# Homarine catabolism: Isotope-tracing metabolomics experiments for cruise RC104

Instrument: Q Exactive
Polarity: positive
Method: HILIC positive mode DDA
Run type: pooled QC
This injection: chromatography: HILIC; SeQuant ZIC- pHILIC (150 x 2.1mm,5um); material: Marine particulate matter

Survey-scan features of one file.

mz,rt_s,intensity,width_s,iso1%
278.2025,460,6.7e3,10,-
84.0580,461,3.6e4,84,-
189.1235,461,3.3e4,21,-
158.0813,461,1.5e4,9,-
215.0887,461,1.2e4,12,-
114.0554,461,1.2e4,21,-
180.1092,461,1.2e4,20,-
231.9292,461,1.1e4,20,-
118.1770,461,1.1e4,11,-
355.3682,461,9.6e3,11,-
166.9802,461,7.6e3,8,-
190.0896,463,2.7e4,17,-
60.0581,463,2.0e4,15,-
163.0329,463,1.9e4,23,-
112.0872,463,1.6e4,19,-
141.1135,463,1.3e4,80,-
164.9814,463,1.2e4,75,-
156.1496,463,1.2e4,15,-
183.1605,463,1.1e4,62,-
118.4180,464,5.1e4,6,-
140.0213,464,2.3e4,26,-
216.0964,464,1.1e4,45,-
68.0502,464,1.0e4,12,-
144.9275,465,5.8e4,85,-
179.0048,465,5.5e4,20,-
246.1449,465,2.0e4,12,-
162.9845,465,1.9e4,146,-
352.2595,465,1.1e4,23,-
218.1387,465,1.0e4,5,-
226.9365,465,1.0e4,16,-
157.1700,465,9.5e3,59,-
168.0690,465,8.0e3,64,-
93.0219,465,6.7e3,8,-
118.1098,466,6.3e4,11,-
260.1509,466,1.6e4,16,-
89.0715,466,1.5e4,13,-
78.9563,468,2.2e4,79,-
166.0500,468,1.8e4,29,-
168.9461,468,1.3e4,50,-
145.9855,468,1.3e4,16,-
192.1231,469,2.2e4,29,-
256.0591,469,9.7e3,20,-
118.0684,471,3.2e4,18,-
118.0530,471,2.4e4,16,-
116.0710,471,1.7e4,19,-
203.9558,472,2.3e4,23,-
94.5460,472,2.2e4,36,-
318.1124,472,2.1e4,13,-
124.1003,473,4.9e4,19,-
177.1428,473,4.1e4,17,-
329.2798,473,2.3e4,85,-
242.2227,473,1.7e4,20,-
235.0804,473,1.6e4,23,-
202.9181,473,1.2e4,17,-
102.1282,474,5.0e4,32,-
235.1653,474,4.5e4,12,-
102.0554,474,2.9e4,17,-
74.0608,474,2.2e4,14,-
103.0870,474,2.0e4,118,-
216.0963,474,1.9e4,14,-
60.0582,476,3.1e4,16,-
202.9217,476,2.2e4,35,-
191.1108,476,2.0e4,91,-
173.0421,476,1.7e4,18,-
118.0729,477,6.2e4,15,-
162.0762,477,2.5e4,26,-
90.0667,477,2.0e4,16,-
96.9578,477,1.9e4,29,-
182.1176,477,1.6e4,19,-
117.9668,478,6.2e4,17,-
183.0765,478,6.1e4,21,-
102.0343,478,5.0e4,39,-
118.1027,478,3.9e4,13,-
118.1775,478,3.7e4,14,-
189.2075,478,3.5e4,112,-
140.0683,478,3.0e4,21,-
211.1079,478,3.0e4,18,-
137.0268,478,2.5e4,11,-
121.0901,478,1.9e4,9,-
231.9291,478,1.9e4,9,-
83.0658,478,1.7e4,30,-
118.1360,478,1.7e4,13,-
83.0561,478,1.6e4,47,-
213.0944,478,1.5e4,11,-
355.3682,478,1.3e4,12,-
93.0453,480,2.9e4,147,-
181.0309,480,2.7e4,21,-
166.0499,480,2.1e4,61,-
145.0972,480,1.3e4,40,-
118.1044,481,3.8e4,21,-
165.1468,481,1.6e4,30,-
257.1495,481,1.5e4,48,-
244.1908,481,1.1e4,20,-
118.1012,482,3.4e4,7,-
299.1602,482,2.3e4,29,-
171.0279,482,1.8e4,15,-
200.0804,482,1.7e4,12,-
208.1697,482,1.5e4,19,-
166.1075,484,4.5e4,16,-
175.1231,484,1.7e4,21,-
356.1915,484,1.6e4,11,-
384.3584,484,1.4e4,44,-
164.9814,484,1.3e4,93,-
290.2689,484,1.1e4,16,-
93.0219,484,6.6e3,6,-
151.0353,485,2.7e4,40,-
182.0813,485,2.0e4,18,-
436.3422,485,1.3e4,42,-
236.1244,485,1.1e4,8,-
87.1004,485,9.2e3,9,-
203.1392,486,2.0e4,30,-
121.0941,486,1.6e4,5,-
256.1656,486,1.4e4,47,-
88.1127,486,1.2e4,123,-
396.3948,486,1.2e4,119,-
179.1624,486,1.0e4,112,-
205.0934,486,9.4e3,12,-
193.1337,486,8.9e3,57,-
130.0500,488,4.3e4,29,-
256.1291,488,3.0e4,18,-
290.0860,488,1.8e4,13,-
133.0636,488,1.4e4,58,-
184.0031,488,1.0e4,53,-
332.1856,488,7.0e3,11,-
257.1530,489,3.9e4,132,-
206.0967,489,3.0e4,18,-
141.0311,489,2.9e4,8,-
231.1340,489,2.6e4,23,-
119.0605,489,2.1e4,11,-
213.0946,489,1.0e4,36,-
244.2635,489,8.1e3,42,-
229.1992,489,7.9e3,47,-
291.0698,490,4.3e4,15,-
164.0568,490,3.8e4,16,-
228.9604,490,1.1e4,34,-
145.0721,490,1.1e4,32,-
199.1806,490,1.0e4,34,-
536.1653,490,9.9e3,35,-
153.0507,490,9.3e3,70,-
255.9474,490,9.2e3,12,-
231.0285,492,4.7e4,21,-
314.1459,492,4.2e4,21,18
161.0921,492,3.5e4,31,-
229.9945,492,2.5e4,22,-
307.0439,492,1.7e4,18,-
233.0384,492,1.4e4,27,-
219.1421,492,1.1e4,18,-
520.3550,492,1.1e4,29,-
139.0462,492,8.2e3,12,-
269.9741,492,8.0e3,33,-
157.1700,492,8.0e3,39,-
101.0795,492,6.9e3,42,-
96.0449,493,2.1e4,24,-
194.0459,493,1.9e4,18,-
134.0966,493,1.0e4,51,-
101.0827,493,9.8e3,22,-
188.1282,493,8.7e3,10,-
318.9506,493,8.6e3,13,-
234.0724,493,7.9e3,24,-
89.0715,495,1.3e4,64,-
258.1449,495,1.3e4,24,-
336.3260,495,1.2e4,93,-
186.0387,495,7.7e3,12,-
292.0732,495,6.9e3,6,-
133.0319,496,5.3e4,18,-
111.0444,496,2.7e4,25,-
148.0427,496,1.9e4,14,-
104.0533,496,1.5e4,18,-
148.0393,496,1.4e4,38,-
275.0988,496,1.1e4,20,-
245.9720,496,1.0e4,19,-
182.1177,496,8.6e3,46,-
191.1391,497,1.9e4,24,-
192.1748,497,1.0e4,14,-
197.1286,497,7.2e3,14,-
189.1598,499,3.7e4,25,-
247.0061,499,1.8e4,22,-
98.0718,499,1.3e4,54,-
492.3238,499,1.2e4,124,-
63.0642,499,8.3e3,60,-
141.1135,500,1.2e4,46,-
216.0938,500,1.0e4,29,-
201.0251,500,9.0e3,20,-
113.0002,500,7.7e3,19,-
206.1020,500,7.2e3,21,-
141.0311,501,7.0e4,25,-
95.0496,501,2.2e4,58,-
215.0891,501,1.3e4,25,-
319.0546,501,8.4e3,14,-
93.0219,501,7.0e3,18,-
133.0762,503,1.3e4,15,-
276.1554,503,8.2e3,17,-
142.0864,503,6.7e3,24,-
94.0656,506,6.6e4,28,-
139.0520,506,5.0e4,17,-
94.5460,506,2.7e4,31,-
199.1051,506,1.5e4,18,-
349.1496,506,1.4e4,18,-
138.4744,506,1.1e4,10,-
165.0305,506,9.0e3,20,-
